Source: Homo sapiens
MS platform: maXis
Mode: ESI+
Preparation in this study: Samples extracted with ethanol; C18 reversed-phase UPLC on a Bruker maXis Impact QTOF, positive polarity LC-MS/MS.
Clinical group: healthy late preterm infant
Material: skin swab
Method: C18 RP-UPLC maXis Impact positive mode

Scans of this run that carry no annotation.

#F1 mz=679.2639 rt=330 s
243.1023		3
335.2202		2
336.2220		2
337.1097		50
338.1132		9
365.1416		100
366.1446		22
367.1192		3
367.1534		6
385.1953		5
409.1699		3
471.2699		2
677.4141		2
677.4529		2

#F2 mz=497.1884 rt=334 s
105.0351		8
163.0774		5
233.0824		6
261.1141		25
267.0570		8
285.0729		7
303.0271		5
381.1073		13
495.2793		5
497.1874		100

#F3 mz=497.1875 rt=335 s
197.0174		7
215.0234		4
233.0794		9
261.1166		12
277.0679		9
285.0770		7
285.1535		4
497.1874		100

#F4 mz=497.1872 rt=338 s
137.0959		2
233.0832		11
261.1169		4
262.1206		2
267.0568		2
305.1009		2
381.1053		12
382.1064		3
497.1874		100

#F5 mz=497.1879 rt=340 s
105.0370		1
149.0667		1
157.0849		1
177.1174		1
189.0229		1
233.0823		32
234.0849		3
235.0894		1
261.1149		3
285.0688		1
305.1024		1
381.0351		1
381.1010		32
382.1047		8
383.1151		1
497.1867		100

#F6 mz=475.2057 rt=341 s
105.0359		15
149.0258		14
149.0615		100
150.0650		5
163.0773		8
355.1785		7
361.1376		7
473.3093		9

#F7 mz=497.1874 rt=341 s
105.0368		1
129.0531		5
139.0729		1
149.0603		1
157.0884		1
233.0824		26
234.0844		2
261.1151		3
277.0378		2
277.0725		12
278.0758		2
285.0650		1
305.1073		1
375.1499		2
381.1027		24
382.1027		6
495.2953		1
497.1878		100

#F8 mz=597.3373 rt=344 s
189.1146		7
211.0939		7
215.0237		6
227.1314		10
285.0617		5
337.1082		9
351.2163		5
407.0680		11
409.2260		29
437.2270		11
594.3122		5
595.3585		40
597.3315		100

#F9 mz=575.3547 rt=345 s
97.1034		7
109.1000		3
125.0982		25
143.1111		3
153.0918		4
171.1042		16
189.1149		19
211.1393		3
227.1324		39
228.1363		3
233.0891		4
245.1440		15
246.1483		3
261.1140		52
262.1173		10
293.2087		3
337.1101		100
338.1145		15
365.1411		29
366.1466		5
369.2350		13
370.2384		6
387.2480		15
388.2520		5
397.2247		6
399.2458		6
415.2419		13
539.3348		5
557.3459		10
558.3579		3
573.3428		4

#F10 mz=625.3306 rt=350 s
331.9604		1
393.9774		2
413.9850		2
415.9822		2
437.2227		1
455.9981		2
476.0012		3
477.9994		5
540.0156		11
541.0180		2
558.0264		4
622.0405		100
623.0433		26
625.3298		4

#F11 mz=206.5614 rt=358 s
77.0409		9
95.0504		12
105.0363		100
106.0415		8
117.0031		6
150.9867		14
160.9940		15
168.9982		8
179.0069		52
197.0166		98

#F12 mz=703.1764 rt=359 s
149.0625		4
197.0177		2
215.0271		3
267.0582		3
285.0707		5
353.0791		1
371.0885		3
389.0542		19
390.0584		4
391.0518		7
407.0650		100
408.0683		20
409.0634		31
410.0664		6
411.0614		1
425.0769		2

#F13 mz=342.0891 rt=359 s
77.0417		3
95.0510		5
105.0362		100
106.0392		8
148.9902		2
149.0627		76
150.0661		7
150.9871		22
151.9884		2
153.9963		3
163.0790		6
164.9977		1
168.9976		10
177.0024		5
194.9782		5
195.0136		11
200.9861		2
204.9727		2
210.9945		1
212.9890		18
213.9903		2
214.9904		2
220.9934		5
226.9864		2
230.9989		5
232.9975		2
237.0116		2
239.0049		23
240.0076		2
257.0148		4
265.0188		7
267.0171		2
281.0375		2
283.0313		26
284.0334		4
285.0341		1

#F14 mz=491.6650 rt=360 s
105.0359		29
106.0392		2
149.0624		51
150.0661		5
160.9943		1
179.0048		3
197.0159		6
215.0265		9
249.0477		1
267.0587		6
273.0817		3
285.0694		8
334.1022		100
335.1050		12
336.1001		2
345.0703		3
371.0874		12
372.0902		3
389.0984		8
390.1014		2
475.1157		29
476.1190		8
477.1210		2

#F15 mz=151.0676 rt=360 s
77.0414		20
78.0448		2
95.0515		29
96.0548		3
105.0378		100
106.0408		16
149.0625		18

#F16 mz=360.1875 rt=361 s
105.0363		31
106.0388		3
149.0625		100
150.0661		11
151.0748		1
163.0787		3
201.1514		1

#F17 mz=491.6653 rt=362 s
105.0359		27
106.0394		2
149.0626		50
150.0662		5
160.9934		1
179.0058		4
197.0160		6
215.0267		9
249.0475		1
267.0591		5
273.0822		3
285.0702		8
334.1025		100
335.1054		12
336.0998		2
345.0721		3
371.0880		12
372.0900		2
389.0988		8
390.1020		2
475.1156		27
476.1194		8
477.1214		2

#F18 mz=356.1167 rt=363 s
95.0513		2
105.0364		54
106.0411		2
119.0513		18
120.0559		2
149.0629		100
150.0654		5
160.9956		5
163.0325		2
179.0039		5
181.0381		2
197.0150		10
198.0210		1
215.0265		11
233.0382		3
267.0587		3
285.0691		7
293.0712		2
311.0872		8
312.0875		2

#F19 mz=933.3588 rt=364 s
373.2327		2
391.2472		1
451.0481		2
469.0577		8
470.0606		1
619.2378		100
620.2416		33
621.2397		10
621.3819		1
622.2385		2
623.2354		1
637.2485		10
638.2508		4
639.2513		1
669.3468		6
670.3441		2

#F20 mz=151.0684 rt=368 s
77.0414		18
78.0443		2
95.0520		33
96.0546		4
105.0384		100
106.0407		16
149.0630		16

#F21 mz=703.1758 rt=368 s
149.0621		4
179.0069		2
197.0170		1
215.0261		2
267.0598		3
285.0697		5
334.1086		1
337.1099		3
371.0865		2
371.2203		2
389.0560		16
390.0584		3
391.0540		6
391.1693		1
407.0660		100
408.0681		23
409.0628		34
410.0669		6
411.0598		2
425.0773		2

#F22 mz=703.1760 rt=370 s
149.0648		4
197.0158		1
215.0301		5
249.0416		1
267.0620		3
285.0695		5
337.1104		5
371.0862		1
371.2121		2
385.0480		2
386.0480		1
389.0542		16
389.2421		2
390.0573		5
391.0580		4
391.1583		1
391.2134		2
404.0529		2
405.0550		1
407.0657		100
408.0693		22
409.0640		29
410.0623		5
425.0731		2
427.0746		1
701.4619		1

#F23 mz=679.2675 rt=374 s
243.1086		1
337.1106		45
337.2462		1
338.1154		14
339.1197		2
361.2355		2
363.1807		1
365.0867		3
365.1433		100
365.2353		1
366.1471		21
367.1493		5
367.2047		1
368.1582		1
373.2359		1
677.4576		1

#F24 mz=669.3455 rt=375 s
233.0776		7
234.0759		2
247.0913		2
261.1086		3
337.1119		100
337.2097		2
337.2417		3
338.1170		13
339.1154		5
353.1060		6
353.1705		2
353.2082		3
354.1144		3
355.2221		7
359.2142		2
371.2210		8
373.2355		28
374.2354		8
391.2437		12
392.2534		3
511.1752		7
525.1851		4
539.2010		2
622.0408		2
667.3365		3
669.3419		5

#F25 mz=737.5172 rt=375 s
227.1344		3
337.1197		4
407.0724		3
674.3229		3
734.3420		6
734.4624		2
735.3445		3
735.4788		5
737.5164		100

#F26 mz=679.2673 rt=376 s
243.1013		2
337.1124		48
337.2459		3
338.1153		9
339.1148		1
363.1914		2
365.1440		100
365.2045		1
366.0585		1
366.1459		24
366.2248		1
367.1519		4
369.1794		1
405.0919		1

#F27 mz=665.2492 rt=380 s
247.0926		1
335.2191		2
337.1114		67
337.1760		1
338.1161		12
339.1145		2
351.0394		1
351.1279		100
352.1319		20
353.1366		3
353.2084		1
355.2236		1
367.1888		1
369.2021		2
371.2235		2
373.2386		3
391.2457		1
663.4471		1

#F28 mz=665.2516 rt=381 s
337.1116		74
338.1163		15
339.1170		2
351.1281		100
352.1320		22
353.1333		3
371.2204		1

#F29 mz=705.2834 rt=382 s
133.0891		3
337.1100		37
365.1454		21
375.1965		3
389.2077		4
391.0630		5
391.1601		100
391.2545		4
392.1634		27
393.1753		4
407.0641		19
408.0755		4
409.0604		6
702.4240		4

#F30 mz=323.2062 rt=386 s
109.0077		12
137.0027		100
138.0044		3
155.0139		16
179.0077		1
190.9540		1
197.0159		1
211.0784		3
215.0276		2
267.1494		1

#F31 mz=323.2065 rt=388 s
109.0080		11
137.0028		100
155.0137		13
167.0861		3
179.0063		2
195.0846		3
197.0180		4
211.0789		3
215.0297		3
223.0793		5
251.0749		2

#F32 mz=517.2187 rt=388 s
105.0373		10
149.0633		100
150.0679		11
193.0915		6
233.0850		3
285.0661		2
351.1519		2
459.2582		2
515.3770		2

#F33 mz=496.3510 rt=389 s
86.1002		4
104.1098		19
105.1127		1
125.0026		6
149.0626		1
184.0775		100
185.0796		8
186.0865		2
258.1200		5
313.2803		6
314.2868		1
478.3403		5
496.3519		24

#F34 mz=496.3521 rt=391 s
86.1007		4
104.1099		20
125.0037		9
184.0772		100
185.0811		6
186.0826		1
258.1157		3
313.2808		4
478.3405		4
496.3500		18

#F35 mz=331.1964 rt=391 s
91.0571		3
105.0358		20
149.0633		100
150.0675		10

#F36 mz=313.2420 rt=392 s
77.0420		1
105.0364		36
106.0400		1
149.0629		100
150.0664		8
197.0131		1
215.0224		1
313.2422		16

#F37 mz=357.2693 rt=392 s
105.0364		21
163.0800		38
355.2908		8
357.2692		100

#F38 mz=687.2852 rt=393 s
163.0789		5
289.1247		6
291.1055		4
327.1581		5
337.1031		4
345.1889		100
346.1895		17
347.1669		28
348.1727		5
365.1439		48
366.1466		11
387.1714		4
396.1731		3
417.1831		4
647.2682		6

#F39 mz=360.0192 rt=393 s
77.0428		3
105.0366		80
106.0408		7
160.9936		2
163.0793		100
164.0829		9
179.0089		3
197.0162		8
215.0275		11
357.1623		2
357.2688		54
358.2744		13

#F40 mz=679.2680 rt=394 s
337.1128		100
338.1162		19
339.1195		3
365.1454		62
366.1485		14
367.1534		2
